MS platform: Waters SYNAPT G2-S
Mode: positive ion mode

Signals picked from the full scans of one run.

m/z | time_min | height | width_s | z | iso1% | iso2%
185.1391 | 0.36 | 1.4e3 | 8 | - | - | -
659.9816 | 0.36 | 1.3e3 | 9 | - | - | -
384.2338 | 0.36 | 1.3e3 | 8 | - | - | -
131.0853 | 0.36 | 1.2e3 | 10 | - | - | -
191.1176 | 0.38 | 3.6e5 | 7 | 1 | 12 | 1
273.1202 | 0.38 | 1.0e5 | 7 | 1 | 15 | 2
251.1384 | 0.38 | 9.6e4 | 7 | 1 | 14 | -
228.2681 | 0.38 | 6.0e4 | 7 | 1 | 19 | -
256.2993 | 0.38 | 4.3e4 | 7 | 1 | 19 | -
227.2002 | 0.38 | 3.3e4 | 9 | 1 | 19 | -
708.5594 | 0.38 | 3.0e4 | 8 | 1 | 44 | 10
752.5854 | 0.38 | 3.0e4 | 8 | 1 | 41 | 11
209.1279 | 0.38 | 2.9e4 | 7 | 1 | 14 | -
453.1660 | 0.38 | 2.7e4 | 8 | 1 | 27 | 11
105.0447 | 0.38 | 2.3e4 | 7 | 1 | 8 | -
796.6114 | 0.38 | 2.1e4 | 8 | 1 | 48 | 15
269.0987 | 0.38 | 2.0e4 | 9 | 1 | 22 | 7
205.1330 | 0.38 | 1.7e4 | 7 | 1 | 15 | -
415.2101 | 0.38 | 1.7e4 | 7 | 1 | 30 | -
284.3305 | 0.38 | 1.6e4 | 7 | 1 | 24 | -
288.2888 | 0.38 | 1.6e4 | 7 | 1 | 21 | -
309.2778 | 0.38 | 1.5e4 | 11 | 1 | 25 | -
840.6382 | 0.38 | 1.4e4 | 9 | 1 | 51 | 19
244.2629 | 0.38 | 1.3e4 | 7 | 1 | 19 | -
660.4858 | 0.38 | 1.3e4 | 7 | 1 | 41 | -
570.4189 | 0.38 | 1.2e4 | 7 | 1 | 54 | -
614.4454 | 0.38 | 1.2e4 | 7 | 1 | 58 | -
310.3095 | 0.38 | 1.2e4 | 8 | 1 | 26 | -
520.3310 | 0.38 | 1.1e4 | 7 | 1 | 36 | -
415.2526 | 0.38 | 1.0e4 | 8 | 1 | 24 | -
123.0552 | 0.38 | 9.8e3 | 7 | - | - | -
371.2265 | 0.38 | 9.8e3 | 7 | - | - | -
528.4087 | 0.38 | 9.5e3 | 7 | 1 | 31 | -
360.3226 | 0.38 | 9.4e3 | 7 | 1 | 26 | -
459.2786 | 0.38 | 9.4e3 | 7 | - | - | -
608.3862 | 0.38 | 9.2e3 | 9 | 1 | 40 | -
564.3570 | 0.38 | 8.9e3 | 7 | 1 | 37 | -
86.0964 | 0.38 | 8.6e3 | 7 | - | - | -
119.0856 | 0.38 | 8.1e3 | 7 | - | - | -
884.6642 | 0.38 | 7.8e3 | 9 | 1 | 55 | 19
316.3201 | 0.38 | 7.3e3 | 8 | 1 | 22 | -
303.3038 | 0.38 | 7.1e3 | 9 | 1 | 34 | -
503.3045 | 0.38 | 7.1e3 | 8 | 1 | 47 | -
272.2941 | 0.38 | 7.0e3 | 7 | - | - | -
265.1541 | 0.38 | 7.0e3 | 7 | - | - | -
484.3827 | 0.38 | 6.9e3 | 7 | 1 | 27 | -
133.0859 | 0.38 | 6.7e3 | 9 | - | - | -
106.0287 | 0.38 | 6.4e3 | 7 | - | - | -
233.1282 | 0.38 | 6.4e3 | 7 | - | - | -
445.3660 | 0.38 | 6.0e3 | 9 | 1 | 33 | -
427.3557 | 0.38 | 6.0e3 | 9 | 1 | 31 | -
327.2002 | 0.38 | 5.8e3 | 7 | - | - | -
422.2927 | 0.38 | 5.7e3 | 7 | - | - | -
381.2962 | 0.38 | 5.6e3 | 8 | 1 | 28 | -
547.3294 | 0.38 | 5.6e3 | 8 | 1 | 45 | 29
652.4084 | 0.38 | 5.5e3 | 7 | 1 | 41 | -
289.0938 | 0.38 | 5.4e3 | 7 | - | - | -
287.1356 | 0.38 | 5.4e3 | 8 | - | - | -
792.5643 | 0.38 | 5.2e3 | 7 | 1 | 42 | -
411.3607 | 0.38 | 5.0e3 | 9 | 1 | 32 | -
135.0551 | 0.38 | 4.9e3 | 7 | - | - | -
173.1070 | 0.38 | 4.9e3 | 7 | - | - | -
372.2417 | 0.38 | 4.9e3 | 7 | - | - | -
516.2413 | 0.38 | 4.9e3 | 8 | 1 | 41 | -
714.5279 | 0.38 | 4.6e3 | 6 | 1 | 35 | -
323.2244 | 0.38 | 4.4e3 | 8 | - | - | -
250.1774 | 0.38 | 4.3e3 | 8 | - | - | -
177.1020 | 0.38 | 4.2e3 | 6 | - | - | -
443.2663 | 0.38 | 4.2e3 | 7 | - | - | -
295.1938 | 0.38 | 4.2e3 | 8 | - | - | -
443.2963 | 0.38 | 4.2e3 | 7 | - | - | -
591.3547 | 0.38 | 3.9e3 | 9 | 1 | 57 | 46
647.4106 | 0.38 | 3.9e3 | 8 | 1 | 53 | -
637.3033 | 0.38 | 3.8e3 | 8 | 1 | 42 | -
69.0698 | 0.38 | 3.8e3 | 7 | - | - | -
223.1438 | 0.38 | 3.8e3 | 6 | - | - | -
97.9688 | 0.38 | 3.7e3 | 10 | - | - | -
746.5237 | 0.38 | 3.6e3 | 8 | 1 | 59 | -
388.2523 | 0.38 | 3.6e3 | 7 | - | - | -
89.0596 | 0.38 | 3.5e3 | 8 | - | - | -
696.4341 | 0.38 | 3.5e3 | 8 | - | - | -
395.2049 | 0.38 | 3.3e3 | 10 | - | - | -
266.1713 | 0.38 | 3.1e3 | 8 | - | - | -
336.3252 | 0.38 | 3.0e3 | 9 | - | - | -
332.3309 | 0.38 | 3.0e3 | 8 | - | - | -
438.2655 | 0.38 | 2.9e3 | 6 | - | - | -
511.2704 | 0.38 | 2.9e3 | 8 | - | - | -
324.2427 | 0.38 | 2.8e3 | 7 | - | - | -
423.3293 | 0.38 | 2.8e3 | 7 | - | - | -
823.3115 | 0.38 | 2.8e3 | 8 | 1 | 47 | -
839.2849 | 0.38 | 2.7e3 | 9 | - | - | -
802.5853 | 0.38 | 2.7e3 | 8 | - | - | -
665.3922 | 0.38 | 2.7e3 | 10 | - | - | -
353.2654 | 0.38 | 2.7e3 | 6 | - | - | -
555.2967 | 0.38 | 2.7e3 | 8 | - | - | -
440.3557 | 0.38 | 2.6e3 | 6 | - | - | -
217.1043 | 0.38 | 2.6e3 | 8 | - | - | -
440.2106 | 0.38 | 2.6e3 | 8 | - | - | -
339.1976 | 0.38 | 2.6e3 | 7 | - | - | -
467.2446 | 0.38 | 2.6e3 | 10 | - | - | -
511.3813 | 0.38 | 2.5e3 | 8 | - | - | -
836.5918 | 0.38 | 2.5e3 | 7 | - | - | -
467.3554 | 0.38 | 2.5e3 | 8 | - | - | -
553.3899 | 0.38 | 2.5e3 | 9 | - | - | -
311.1657 | 0.38 | 2.4e3 | 9 | - | - | -
972.7144 | 0.38 | 2.4e3 | 9 | - | - | -
325.2726 | 0.38 | 2.4e3 | 9 | - | - | -
634.4498 | 0.38 | 2.3e3 | 7 | - | - | -
546.3965 | 0.38 | 2.3e3 | 7 | - | - | -
399.2696 | 0.38 | 2.3e3 | 9 | - | - | -
590.4241 | 0.38 | 2.3e3 | 8 | - | - | -
622.3665 | 0.38 | 2.2e3 | 8 | - | - | -
335.1671 | 0.38 | 2.2e3 | 9 | - | - | -
285.0938 | 0.38 | 2.2e3 | 11 | - | - | -
78.0338 | 0.38 | 2.2e3 | 6 | - | - | -
352.1930 | 0.38 | 2.2e3 | 4 | - | - | -
599.4323 | 0.38 | 2.2e3 | 6 | - | - | -
423.2186 | 0.38 | 2.2e3 | 10 | - | - | -
163.1477 | 0.38 | 2.1e3 | 9 | - | - | -
226.1795 | 0.38 | 2.0e3 | 9 | - | - | -
117.1021 | 0.38 | 2.0e3 | 6 | - | - | -
304.2836 | 0.38 | 2.0e3 | 7 | - | - | -
173.1321 | 0.38 | 2.0e3 | 9 | - | - | -
335.0901 | 0.38 | 1.9e3 | 5 | - | - | -
790.5485 | 0.38 | 1.9e3 | 10 | - | - | -
458.7867 | 0.38 | 1.9e3 | 7 | - | - | -
709.4199 | 0.38 | 1.9e3 | 9 | - | - | -
268.2628 | 0.38 | 1.9e3 | 10 | - | - | -
920.6487 | 0.38 | 1.8e3 | 5 | - | - | -
784.4873 | 0.38 | 1.8e3 | 6 | - | - | -
766.5270 | 0.38 | 1.8e3 | 7 | - | - | -
83.0856 | 0.38 | 1.7e3 | 11 | - | - | -
892.5393 | 0.38 | 1.7e3 | 6 | - | - | -
180.1744 | 0.38 | 1.7e3 | 5 | - | - | -
362.3022 | 0.38 | 1.7e3 | 7 | - | - | -
109.1011 | 0.38 | 1.7e3 | 10 | - | - | -
124.0390 | 0.38 | 1.6e3 | 5 | - | - | -
365.1568 | 0.38 | 1.6e3 | 6 | - | - | -
413.3390 | 0.38 | 1.6e3 | 9 | - | - | -
557.4104 | 0.38 | 1.5e3 | 9 | - | - | -
675.2588 | 0.38 | 1.5e3 | 6 | - | - | -
848.5129 | 0.38 | 1.5e3 | 7 | - | - | -
226.2158 | 0.38 | 1.4e3 | 8 | - | - | -
804.4880 | 0.38 | 1.4e3 | 7 | - | - | -
556.4550 | 0.38 | 1.4e3 | 10 | - | - | -
135.1166 | 0.38 | 1.4e3 | 9 | - | - | -
218.1537 | 0.38 | 1.4e3 | 9 | - | - | -
880.6153 | 0.38 | 1.4e3 | 7 | - | - | -
141.9585 | 0.38 | 1.4e3 | 16 | - | - | -
402.3564 | 0.38 | 1.4e3 | 10 | - | - | -
483.2181 | 0.38 | 1.2e3 | 9 | - | - | -
936.5645 | 0.38 | 1.2e3 | 5 | - | - | -
425.3371 | 0.38 | 1.2e3 | 11 | - | - | -
338.3410 | 0.40 | 2.6e5 | 9 | 1 | 24 | 4
341.3041 | 0.40 | 3.0e4 | 9 | 1 | 24 | -
321.3142 | 0.40 | 2.4e4 | 9 | 1 | 25 | -
437.1919 | 0.40 | 2.0e4 | 8 | 1 | 29 | 11
313.2729 | 0.40 | 1.2e4 | 7 | 1 | 22 | -
188.6476 | 0.40 | 7.5e3 | 8 | - | - | -
487.3234 | 0.40 | 5.6e3 | 7 | - | - | -
531.3487 | 0.40 | 4.9e3 | 8 | - | - | -
437.2340 | 0.40 | 4.9e3 | 7 | - | - | -
393.2083 | 0.40 | 4.8e3 | 8 | - | - | -
481.2601 | 0.40 | 4.8e3 | 7 | - | - | -
349.1821 | 0.40 | 4.5e3 | 7 | - | - | -
305.1559 | 0.40 | 4.3e3 | 7 | - | - | -
311.2939 | 0.40 | 3.8e3 | 9 | - | - | -
213.0992 | 0.40 | 3.8e3 | 8 | - | - | -
685.4654 | 0.40 | 3.7e3 | 8 | 1 | 55 | -
261.1302 | 0.40 | 3.6e3 | 7 | - | - | -
569.3121 | 0.40 | 3.5e3 | 8 | - | - | -
429.3709 | 0.40 | 3.1e3 | 9 | - | - | -
641.4368 | 0.40 | 3.1e3 | 7 | 1 | 50 | -
635.3812 | 0.40 | 3.1e3 | 9 | 1 | 59 | -
312.3253 | 0.40 | 3.1e3 | 8 | - | - | -
575.3747 | 0.40 | 3.1e3 | 8 | - | - | -
366.3719 | 0.40 | 3.0e3 | 9 | - | - | -
597.4145 | 0.40 | 2.8e3 | 9 | - | - | -
489.2078 | 0.40 | 2.7e3 | 10 | - | - | -
599.3210 | 0.40 | 2.6e3 | 8 | - | - | -
619.4010 | 0.40 | 2.6e3 | 10 | - | - | -
687.3738 | 0.40 | 2.6e3 | 8 | - | - | -
643.3486 | 0.40 | 2.6e3 | 7 | - | - | -
509.3658 | 0.40 | 2.6e3 | 9 | - | - | -
533.3635 | 0.40 | 2.5e3 | 5 | - | - | -
621.4161 | 0.40 | 2.5e3 | 7 | - | - | -
265.2520 | 0.40 | 2.4e3 | 10 | - | - | -
773.5142 | 0.40 | 2.4e3 | 11 | - | - | -
240.2320 | 0.40 | 2.4e3 | 8 | - | - | -
443.3502 | 0.40 | 2.3e3 | 9 | - | - | -
284.2939 | 0.40 | 2.3e3 | 9 | - | - | -
332.1914 | 0.40 | 2.2e3 | 9 | - | - | -
577.3893 | 0.40 | 2.2e3 | 7 | - | - | -
637.3904 | 0.40 | 2.1e3 | 9 | - | - | -
409.3445 | 0.40 | 2.0e3 | 9 | - | - | -
380.2227 | 0.40 | 2.0e3 | 7 | - | - | -
431.3505 | 0.40 | 2.0e3 | 9 | - | - | -
657.3643 | 0.40 | 2.0e3 | 4 | - | - | -
497.2341 | 0.40 | 1.9e3 | 5 | - | - | -
489.3366 | 0.40 | 1.9e3 | 5 | - | - | -
